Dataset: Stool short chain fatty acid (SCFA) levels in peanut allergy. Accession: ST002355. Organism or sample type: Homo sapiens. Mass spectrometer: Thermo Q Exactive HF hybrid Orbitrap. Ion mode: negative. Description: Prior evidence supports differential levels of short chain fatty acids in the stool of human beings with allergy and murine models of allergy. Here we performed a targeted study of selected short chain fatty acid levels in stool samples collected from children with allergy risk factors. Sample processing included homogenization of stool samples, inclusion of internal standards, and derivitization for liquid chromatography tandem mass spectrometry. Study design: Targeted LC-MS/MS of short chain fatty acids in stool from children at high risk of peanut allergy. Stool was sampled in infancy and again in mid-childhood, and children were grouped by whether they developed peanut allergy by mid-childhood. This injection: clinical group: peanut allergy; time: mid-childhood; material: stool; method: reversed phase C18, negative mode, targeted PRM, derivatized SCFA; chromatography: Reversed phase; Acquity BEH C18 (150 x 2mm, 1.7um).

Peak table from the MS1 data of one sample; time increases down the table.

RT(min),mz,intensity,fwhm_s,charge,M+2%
6.48,175.0600,8.0e3,39,-,-
6.48,201.1123,7.8e3,26,-,-
6.48,286.0831,6.7e3,11,-,-
6.48,245.8925,6.6e3,4,-,-
6.49,400.0369,8.4e3,3,-,-
6.49,265.0595,8.2e3,2,-,-
6.49,362.9505,1.7e4,3,-,-
6.49,168.9474,7.1e3,2,-,-
6.49,371.1530,6.7e3,19,-,-
6.50,240.9241,7.9e3,10,-,-
6.50,152.8824,7.0e3,16,-,-
6.50,231.1231,9.3e3,28,-,-
6.51,323.0993,1.3e4,3,-,-
6.51,299.0954,9.3e3,28,-,-
6.51,313.0705,8.7e3,2,-,-
6.52,340.0893,1.6e4,3,-,-
6.52,166.0134,6.3e3,5,-,-
6.52,315.0944,1.9e4,3,-,-
6.52,155.1429,7.1e3,19,-,-
6.53,337.8885,7.3e3,24,-,-
6.53,197.8070,6.7e3,6,-,-
6.54,204.9658,7.3e3,4,-,-
6.54,269.1028,6.8e3,3,-,-
6.54,277.0937,9.8e3,4,-,-
6.54,242.8748,7.0e3,12,-,-
6.54,208.0719,6.6e3,3,-,-
6.54,291.1095,1.5e4,3,-,-
6.54,266.0779,9.3e3,3,-,-
6.54,206.0563,8.8e3,3,-,-
6.54,298.1040,7.7e3,2,-,-
6.54,168.9477,7.5e3,5,-,-
6.54,287.9053,6.8e3,21,-,-
6.55,179.0339,1.9e4,3,-,-
6.55,219.9493,6.7e3,12,-,-
6.55,173.0445,7.0e3,7,-,-
6.56,167.8355,1.3e4,60,-,-
6.56,366.9302,7.4e3,8,-,-
6.56,369.8605,6.7e3,12,-,-
6.56,183.0264,1.1e4,67,-,-
6.56,384.8621,6.9e3,7,-,-
6.57,174.9138,1.7e4,18,-,-
6.57,345.9012,8.8e3,55,-,-
6.57,312.9349,7.3e3,24,-,-
6.57,265.9101,6.6e3,18,-,-
6.59,272.8894,7.0e3,13,-,-
6.59,204.8919,6.5e3,5,-,-
6.59,444.8905,6.3e3,6,-,-
6.60,274.0597,1.6e4,3,-,-
6.60,310.0499,1.4e4,4,-,-
6.60,324.9421,7.0e3,17,-,-
6.60,337.1150,2.0e4,3,-,-
6.60,437.8479,7.9e3,34,-,-
6.60,186.1125,7.3e3,18,-,-
6.60,301.1289,6.2e3,18,-,-
6.61,306.0703,1.9e4,3,-,-
6.61,279.9542,8.4e3,32,-,-
6.61,325.1288,7.8e3,13,-,-
6.61,334.9735,6.8e3,2,-,-
6.61,200.9396,6.2e3,5,-,-
6.62,201.9052,9.8e3,55,-,-
6.62,411.8543,8.3e3,28,-,-
6.62,212.8860,6.2e3,6,-,-
6.62,158.8917,6.1e3,5,-,-
6.62,212.0193,2.6e4,47,-,-
6.62,261.8505,8.5e3,39,-,-
6.62,287.1132,7.1e3,10,-,-
6.62,271.0497,6.9e3,5,-,-
6.62,280.0935,7.3e3,2,-,-
6.62,157.0858,6.3e3,5,-,-
6.63,282.9493,7.2e3,5,-,-
6.63,163.0389,7.1e3,8,-,-
6.63,218.8732,6.4e3,5,-,-
6.63,222.9187,6.4e3,4,-,-
6.64,255.0102,8.3e3,2,-,-
6.64,299.9340,7.9e3,3,-,-
6.65,309.9629,1.5e4,3,-,-
6.65,299.1139,1.5e4,4,-,-
6.65,211.0455,1.3e4,3,-,-
6.66,174.9957,1.6e4,5,-,-
6.66,289.9053,7.5e3,2,-,-
6.66,281.0095,7.0e3,2,-,-
6.66,166.0134,6.2e3,7,-,-
6.67,387.1479,6.5e3,14,-,-
6.67,168.9478,7.3e3,12,-,-
6.67,247.8896,6.2e3,6,-,-
6.67,444.8906,6.2e3,8,-,-
6.68,449.2263,2.9e4,3,1,-
6.68,385.2228,1.5e4,3,-,-
6.68,386.2309,1.4e4,3,-,-
6.68,432.8647,6.8e3,13,-,-
6.68,387.8757,6.5e3,22,-,-
6.68,421.1995,6.1e3,2,-,-
6.69,432.2359,2.0e4,3,-,-
6.69,448.2183,1.6e4,2,-,-
6.69,422.2074,1.5e4,3,-,-
6.69,317.9216,6.2e3,2,-,-
6.69,270.0284,7.7e3,3,-,-
6.70,280.0570,1.4e4,3,-,-
6.70,155.1429,8.2e3,16,-,-
6.70,426.8476,7.9e3,13,-,-
6.70,259.0132,6.8e3,19,-,-
6.70,430.9277,6.7e3,16,-,-
6.70,343.8931,6.6e3,13,-,-
6.70,297.0472,6.3e3,1,-,-
6.71,187.0602,9.0e3,65,-,-
6.71,352.9117,6.9e3,1,-,-
6.71,384.8931,6.4e3,4,-,-
6.71,384.8621,7.0e3,5,-,-
6.71,212.8860,6.2e3,4,-,-
6.72,373.9046,7.8e3,11,-,-
6.72,314.0990,6.9e3,2,-,-
6.72,192.9701,6.5e3,8,-,-
6.73,249.0313,1.4e4,5,-,-
6.73,238.0463,1.1e4,3,-,-
6.73,427.1512,7.4e3,2,-,-
6.74,215.0090,2.1e4,2,-,-
6.74,369.9052,9.5e3,13,-,-
6.74,350.9231,7.2e3,10,-,-
6.74,240.9241,7.1e3,9,-,-
6.74,174.9968,1.5e4,4,-,-
6.74,208.9160,6.3e3,3,-,-
6.74,251.0895,6.2e3,1,-,-
6.75,442.1285,1.4e4,2,-,-
6.75,271.1184,1.1e4,60,-,-
6.76,355.1258,2.2e4,3,-,-
6.76,160.9141,1.5e4,2,-,-
6.76,328.1065,7.1e3,2,-,-
6.77,154.0133,1.6e4,4,-,-
6.77,238.8705,6.7e3,4,-,-
6.78,319.1042,1.3e4,3,-,-
6.78,345.1237,2.9e4,5,-,-
6.78,315.0904,1.6e4,18,-,-
6.78,160.9141,1.4e4,3,-,-
6.78,180.9115,6.8e3,3,-,-
6.79,487.1690,9.0e3,2,-,-
6.79,335.0993,7.2e3,2,-,-
6.79,356.9403,7.0e3,12,-,-
6.79,236.9357,6.4e3,3,-,-
6.79,222.9187,6.2e3,7,-,-
6.79,426.8477,6.2e3,7,-,-
6.80,163.8962,3.1e4,63,-,-
6.80,283.1316,1.1e4,5,-,-
6.80,197.8070,6.4e3,4,-,-
6.80,318.1048,1.5e4,5,-,-
6.80,165.8932,1.1e4,36,-,-
6.80,267.8864,7.5e3,22,-,-
6.80,289.8898,6.6e3,2,-,-
6.80,269.0486,6.4e3,5,-,-
6.80,225.1125,6.3e3,3,-,-
6.81,438.8734,1.2e4,67,-,-
6.81,171.1015,8.7e3,13,-,-
6.81,360.1389,7.3e3,2,-,-
6.81,215.0665,7.2e3,10,-,-
6.81,282.9493,6.2e3,4,-,-
6.82,401.1460,1.1e4,2,-,-
6.82,230.1108,8.7e3,10,-,-
6.82,299.0818,1.1e4,2,-,-
6.82,180.9301,9.3e3,2,-,-
6.82,251.0894,8.1e3,4,-,-
6.82,235.9899,7.7e3,18,-,-
6.82,174.9151,7.5e3,1,-,-
6.82,357.1199,7.5e3,2,-,-
6.82,387.1480,7.1e3,8,-,-
6.82,308.0884,6.9e3,2,-,-
6.82,227.0529,6.3e3,6,-,-
6.82,236.0861,1.4e4,3,-,-
6.82,282.0919,1.2e4,2,-,-
6.82,165.0293,8.6e3,2,-,-
6.82,217.1073,6.5e3,5,-,-
6.83,373.1321,6.9e3,4,-,-
6.83,245.8925,6.2e3,3,-,-
6.84,242.8740,9.2e3,2,-,-
6.84,233.0672,9.4e3,2,-,-
6.84,255.0851,7.3e3,11,-,-
6.85,199.0966,2.0e4,51,-,-
6.85,334.1404,9.2e3,3,-,-
6.85,301.1288,6.5e3,3,-,-
6.85,320.8903,1.2e4,24,-,-
6.85,288.9142,9.3e3,58,-,-
6.85,183.9135,8.9e3,15,-,-
6.85,209.0117,7.7e3,15,-,-
6.85,159.9807,7.6e3,6,-,-
6.85,233.9173,7.6e3,3,-,-
6.85,285.1339,7.0e3,2,-,-
6.85,197.9221,6.6e3,5,-,-
6.85,470.8853,6.6e3,2,-,-
6.85,274.9598,6.6e3,23,-,-
6.86,391.8963,1.1e4,42,-,-
6.86,292.9863,1.0e4,6,-,-
6.86,234.1574,7.2e3,31,-,-
6.86,156.0654,6.6e3,32,-,-
6.86,174.9971,1.0e4,2,-,-
6.86,259.1182,8.5e3,18,-,-
6.86,244.9390,7.6e3,4,-,-
6.86,185.9150,6.9e3,5,-,-
6.87,364.8772,1.3e4,10,-,-
6.87,221.9021,1.2e4,18,-,-
6.87,330.1457,1.1e4,7,-,-
6.87,365.1399,8.5e3,15,-,-
6.87,325.1111,7.5e3,5,-,-
